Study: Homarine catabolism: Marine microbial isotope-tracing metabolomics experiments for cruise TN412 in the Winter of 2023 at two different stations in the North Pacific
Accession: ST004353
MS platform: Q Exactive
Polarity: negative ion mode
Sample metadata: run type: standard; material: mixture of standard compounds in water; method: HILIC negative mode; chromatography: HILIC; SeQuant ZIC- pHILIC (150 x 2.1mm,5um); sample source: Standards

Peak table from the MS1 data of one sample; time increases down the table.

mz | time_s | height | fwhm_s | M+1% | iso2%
165.894 | 566 | 3.1e4 | 10 | - | -
105.045 | 567 | 1.5e5 | 14 | - | -
120.056 | 567 | 1.3e5 | 23 | - | -
184.822 | 567 | 1.2e5 | 8 | - | -
171.067 | 567 | 1.2e5 | 8 | - | -
118.040 | 567 | 1.1e5 | 13 | - | -
133.051 | 567 | 1.1e5 | 11 | - | -
151.039 | 567 | 4.2e4 | 6 | - | -
199.170 | 567 | 4.2e4 | 9 | - | -
187.062 | 567 | 3.9e4 | 10 | - | -
121.051 | 568 | 1.0e5 | 14 | - | -
123.055 | 568 | 1.0e5 | 8 | - | -
131.035 | 568 | 8.5e4 | 14 | - | -
150.066 | 568 | 7.8e4 | 18 | - | -
65.013 | 569 | 1.9e5 | 5 | - | -
145.051 | 569 | 1.7e5 | 7 | - | -
68.013 | 569 | 1.7e5 | 11 | - | -
82.029 | 569 | 1.7e5 | 5 | - | -
82.040 | 569 | 1.6e5 | 5 | - | -
136.051 | 569 | 1.5e5 | 18 | - | -
163.062 | 569 | 1.2e5 | 8 | - | -
111.055 | 569 | 1.1e5 | 6 | - | -
95.024 | 569 | 8.9e4 | 16 | - | -
175.062 | 569 | 5.9e4 | 18 | - | -
146.024 | 569 | 4.8e4 | 18 | - | -
96.008 | 569 | 4.1e4 | 8 | - | -
61.017 | 569 | 1.8e5 | 8 | - | -
254.882 | 569 | 8.4e4 | 13 | - | -
214.080 | 570 | 1.6e5 | 21 | - | -
180.826 | 570 | 1.1e5 | 9 | - | -
114.935 | 570 | 4.3e4 | 9 | - | -
83.013 | 570 | 3.2e4 | 17 | - | -
238.949 | 573 | 3.8e4 | 7 | - | -
65.013 | 574 | 1.4e5 | 5 | - | -
61.027 | 574 | 8.7e4 | 13 | - | -
124.051 | 574 | 5.9e4 | 13 | - | -
107.024 | 574 | 5.4e4 | 13 | - | -
115.003 | 574 | 3.9e4 | 38 | - | -
94.992 | 574 | 3.5e4 | 6 | - | -
151.039 | 574 | 3.0e4 | 8 | - | -
130.040 | 575 | 1.3e5 | 5 | - | -
148.051 | 575 | 1.1e5 | 10 | - | -
157.051 | 575 | 9.8e4 | 11 | - | -
122.035 | 575 | 8.5e4 | 7 | - | -
110.035 | 575 | 6.2e4 | 9 | - | -
256.947 | 575 | 4.7e4 | 15 | - | -
235.121 | 576 | 3.3e4 | 10 | - | -
187.061 | 578 | 3.7e4 | 18 | - | -
99.019 | 578 | 2.8e4 | 9 | - | -
134.035 | 579 | 8.5e4 | 10 | - | -
211.278 | 579 | 3.1e4 | 10 | - | -
123.901 | 579 | 2.9e4 | 6 | - | -
61.017 | 580 | 1.4e5 | 14 | - | -
288.028 | 580 | 3.4e4 | 9 | - | -
270.030 | 580 | 2.6e4 | 6 | - | -
211.912 | 580 | 2.2e4 | 4 | - | -
159.067 | 581 | 5.8e4 | 8 | - | -
189.078 | 581 | 3.8e4 | 19 | - | -
154.035 | 581 | 3.4e4 | 8 | - | -
165.019 | 581 | 2.5e4 | 8 | - | -
123.969 | 581 | 2.3e4 | 7 | - | -
172.046 | 582 | 6.4e4 | 7 | - | -
230.037 | 584 | 4.1e4 | 13 | - | -
146.024 | 585 | 3.7e4 | 7 | - | -
284.268 | 586 | 3.5e4 | 9 | - | -
123.924 | 586 | 2.4e4 | 6 | - | -
61.027 | 587 | 8.8e4 | 15 | - | -
156.000 | 589 | 5.7e4 | 16 | - | -
96.984 | 589 | 3.8e4 | 7 | - | -
140.071 | 589 | 2.6e4 | 6 | - | -
114.935 | 590 | 3.4e4 | 16 | - | -
99.044 | 590 | 2.2e4 | 9 | - | -
339.905 | 592 | 5.2e4 | 62 | - | -
79.956 | 592 | 3.0e4 | 9 | - | -
93.017 | 592 | 2.7e4 | 17 | - | -
107.035 | 593 | 2.1e5 | 9 | - | -
82.040 | 593 | 8.7e4 | 8 | - | -
123.055 | 593 | 3.8e4 | 9 | - | -
92.024 | 594 | 1.1e5 | 15 | - | -
157.011 | 594 | 4.8e4 | 46 | - | -
83.013 | 594 | 3.2e4 | 17 | - | -
211.278 | 594 | 2.6e4 | 8 | - | -
170.996 | 595 | 1.2e5 | 71 | - | -
82.960 | 596 | 4.1e4 | 15 | - | -
135.970 | 597 | 4.5e4 | 80 | - | -
96.959 | 597 | 2.4e4 | 5 | - | -
214.081 | 598 | 1.3e5 | 16 | - | -
87.008 | 598 | 4.6e4 | 24 | - | -
202.048 | 598 | 3.9e4 | 12 | - | -
107.049 | 598 | 3.1e4 | 19 | - | -
119.034 | 599 | 7.9e4 | 10 | - | -
287.077 | 599 | 5.5e4 | 15 | - | -
151.039 | 599 | 5.1e4 | 69 | - | -
226.918 | 599 | 3.6e4 | 15 | - | -
227.089 | 600 | 1.6e5 | 10 | - | -
220.046 | 600 | 1.2e5 | 12 | - | -
114.935 | 600 | 3.8e4 | 10 | - | -
285.080 | 601 | 7.1e4 | 13 | - | -
61.027 | 601 | 6.8e4 | 29 | - | -
209.090 | 601 | 5.8e4 | 10 | - | -
117.055 | 601 | 4.5e4 | 14 | - | -
199.170 | 601 | 3.8e4 | 23 | - | -
260.039 | 601 | 2.7e4 | 7 | - | -
278.037 | 602 | 5.4e4 | 16 | - | -
325.072 | 602 | 3.5e4 | 10 | - | -
336.028 | 602 | 3.2e4 | 5 | - | -
145.123 | 603 | 2.9e4 | 15 | - | -
61.017 | 604 | 1.1e5 | 11 | - | -
123.901 | 604 | 5.1e4 | 49 | - | -
99.044 | 604 | 3.2e4 | 16 | - | -
114.547 | 605 | 5.0e4 | 10 | - | -
114.935 | 605 | 4.1e4 | 5 | - | -
283.630 | 605 | 3.7e4 | 33 | - | -
230.103 | 606 | 1.4e5 | 13 | - | -
235.121 | 606 | 3.7e4 | 24 | - | -
142.086 | 607 | 9.6e4 | 10 | - | -
117.928 | 607 | 3.7e4 | 12 | - | -
61.009 | 607 | 3.2e4 | 6 | - | -
186.113 | 608 | 1.3e5 | 9 | - | -
284.268 | 608 | 3.1e4 | 8 | - | -
135.982 | 608 | 2.9e4 | 16 | - | -
145.051 | 612 | 1.7e5 | 12 | - | -
120.056 | 612 | 1.5e5 | 8 | - | -
105.045 | 612 | 1.5e5 | 5 | - | -
130.040 | 612 | 1.1e5 | 10 | - | -
157.051 | 612 | 1.1e5 | 6 | - | -
171.067 | 612 | 1.1e5 | 6 | - | -
133.051 | 612 | 1.0e5 | 11 | - | -
118.040 | 612 | 9.7e4 | 11 | - | -
134.035 | 612 | 8.7e4 | 16 | - | -
90.009 | 612 | 8.4e4 | 7 | - | -
162.067 | 612 | 5.9e4 | 6 | - | -
180.958 | 612 | 4.7e4 | 23 | - | -
173.977 | 612 | 3.1e4 | 23 | - | -
193.973 | 612 | 2.7e4 | 6 | - | -
148.051 | 613 | 1.3e5 | 7 | - | -
150.067 | 613 | 9.7e4 | 7 | - | -
123.055 | 613 | 9.1e4 | 12 | - | -
107.024 | 613 | 5.8e4 | 8 | - | -
111.019 | 613 | 4.2e4 | 6 | - | -
238.949 | 613 | 3.4e4 | 20 | - | -
129.055 | 614 | 4.2e4 | 73 | - | -
134.894 | 614 | 6.0e4 | 12 | - | -
96.969 | 616 | 7.6e4 | 12 | - | -
98.966 | 616 | 4.6e4 | 8 | - | -
206.952 | 616 | 3.9e4 | 18 | - | -
214.080 | 617 | 1.6e5 | 77 | - | -
159.067 | 617 | 1.1e5 | 8 | - | -
174.974 | 619 | 3.6e4 | 17 | - | -
102.055 | 620 | 1.1e5 | 44 | - | -
213.074 | 621 | 1.7e5 | 12 | - | -
201.100 | 622 | 5.4e4 | 8 | - | -
346.872 | 622 | 3.1e4 | 10 | - | -
80.011 | 622 | 2.2e4 | 5 | - | -
216.124 | 623 | 1.5e5 | 10 | - | -
172.957 | 623 | 1.2e5 | 132 | - | -
222.098 | 623 | 8.6e4 | 12 | - | -
83.013 | 623 | 5.0e4 | 21 | - | -
113.060 | 624 | 4.7e4 | 25 | - | -
235.121 | 624 | 3.7e4 | 8 | - | -
77.969 | 624 | 3.1e4 | 7 | - | -
157.050 | 625 | 1.1e5 | 21 | - | -
260.114 | 625 | 6.4e4 | 7 | - | -
199.170 | 625 | 4.3e4 | 21 | - | -
287.078 | 626 | 7.5e4 | 15 | - | -
144.102 | 627 | 7.6e4 | 8 | - | -
284.268 | 627 | 4.6e4 | 14 | - | -
103.028 | 627 | 3.5e4 | 6 | - | -
140.071 | 627 | 2.7e4 | 5 | - | -
61.017 | 628 | 1.6e5 | 5 | - | -
154.947 | 628 | 5.7e4 | 15 | - | -
61.027 | 629 | 6.6e4 | 9 | - | -
61.004 | 630 | 6.6e4 | 15 | - | -
65.013 | 630 | 5.0e4 | 5 | - | -
92.024 | 630 | 4.7e4 | 5 | - | -
212.876 | 630 | 4.2e4 | 23 | - | -
145.123 | 630 | 3.9e4 | 44 | - | -
339.905 | 631 | 5.1e4 | 32 | - | -
146.024 | 631 | 4.1e4 | 44 | - | -
107.049 | 631 | 3.9e4 | 19 | - | -
96.976 | 633 | 1.2e5 | 88 | - | -
114.935 | 633 | 3.6e4 | 5 | - | -
259.068 | 634 | 5.3e4 | 7 | - | -
82.960 | 634 | 4.5e4 | 22 | - | -
280.020 | 634 | 4.1e4 | 10 | - | -
283.629 | 634 | 4.1e4 | 11 | - | -
61.027 | 635 | 7.9e4 | 43 | - | -
114.030 | 635 | 6.4e4 | 13 | - | -
212.017 | 635 | 4.6e4 | 187 | - | -
260.114 | 635 | 4.4e4 | 11 | - | -
204.019 | 635 | 4.2e4 | 13 | - | -
235.121 | 635 | 4.1e4 | 16 | - | -
179.006 | 635 | 4.7e4 | 6 | - | -
197.016 | 636 | 6.4e4 | 11 | - | -
158.039 | 637 | 4.1e4 | 10 | - | -
385.110 | 638 | 4.3e4 | 15 | - | -
226.915 | 638 | 3.0e4 | 21 | - | -
97.003 | 639 | 1.8e5 | 15 | - | -
165.019 | 639 | 8.3e4 | 28 | - | -
123.900 | 639 | 2.8e4 | 11 | - | -
